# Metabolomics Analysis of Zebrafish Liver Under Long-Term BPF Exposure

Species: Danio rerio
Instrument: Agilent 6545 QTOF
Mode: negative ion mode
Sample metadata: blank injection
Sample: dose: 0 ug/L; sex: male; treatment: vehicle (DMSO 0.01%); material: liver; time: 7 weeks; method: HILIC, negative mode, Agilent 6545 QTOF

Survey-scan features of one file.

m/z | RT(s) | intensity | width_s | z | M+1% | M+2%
227.2 | 61 | 2.4e3 | 8 | 1 | 15 | -
536.5 | 61 | 1.4e3 | 6 | 1 | 34 | -
574.5 | 61 | 1.3e3 | 6 | 1 | 43 | -
776.5 | 61 | 9.4e2 | 7 | 1 | 45 | 28
285.2 | 61 | 7.4e2 | 11 | - | - | -
336.3 | 61 | 7.1e2 | 5 | - | - | -
415.2 | 61 | 6.3e2 | 5 | - | - | -
314.1 | 61 | 5.2e2 | 7 | - | - | -
508.5 | 61 | 5.1e2 | 5 | - | - | -
445.4 | 61 | 4.9e2 | 4 | - | - | -
376.2 | 61 | 4.8e2 | 5 | - | - | -
143.1 | 61 | 4.4e2 | 14 | - | - | -
442.2 | 61 | 4.4e2 | 4 | - | - | -
300.2 | 61 | 4.3e2 | 8 | - | - | -
762.5 | 62 | 3.1e4 | 7 | 1 | 34 | 18
790.5 | 62 | 1.2e4 | 6 | 1 | 38 | 14
788.5 | 62 | 4.4e3 | 7 | 1 | 39 | -
786.5 | 62 | 2.7e3 | 7 | 1 | 53 | -
746.5 | 62 | 2.5e3 | 7 | - | - | -
736.5 | 62 | 1.9e3 | 8 | 1 | 41 | -
738.5 | 62 | 1.1e3 | 8 | 1 | 46 | -
346.2 | 62 | 1.1e3 | 5 | - | - | -
748.5 | 62 | 9.8e2 | 13 | 1 | 43 | -
772.5 | 62 | 8.3e2 | 10 | - | - | -
348.2 | 62 | 8.2e2 | 7 | - | - | -
774.5 | 62 | 7.6e2 | 8 | - | - | -
742.5 | 62 | 6.6e2 | 7 | - | - | -
75.0 | 62 | 5.3e2 | 33 | - | - | -
515.3 | 63 | 7.9e4 | 8 | 1 | 19 | 4
938.6 | 63 | 1.9e3 | 7 | 1 | 60 | -
912.5 | 63 | 1.4e3 | 7 | 1 | 50 | -
878.6 | 63 | 1.2e3 | 7 | 1 | 50 | -
960.6 | 63 | 9.2e2 | 8 | 1 | 57 | -
199.2 | 63 | 8.2e2 | 7 | - | - | -
920.6 | 63 | 6.0e2 | 7 | 1 | 61 | -
714.5 | 63 | 5.2e2 | 8 | - | - | -
298.1 | 63 | 4.9e2 | 13 | - | - | -
932.6 | 63 | 4.7e2 | 6 | - | - | -
874.6 | 63 | 4.4e2 | 6 | - | - | -
866.6 | 64 | 1.7e5 | 7 | 1 | 43 | 14
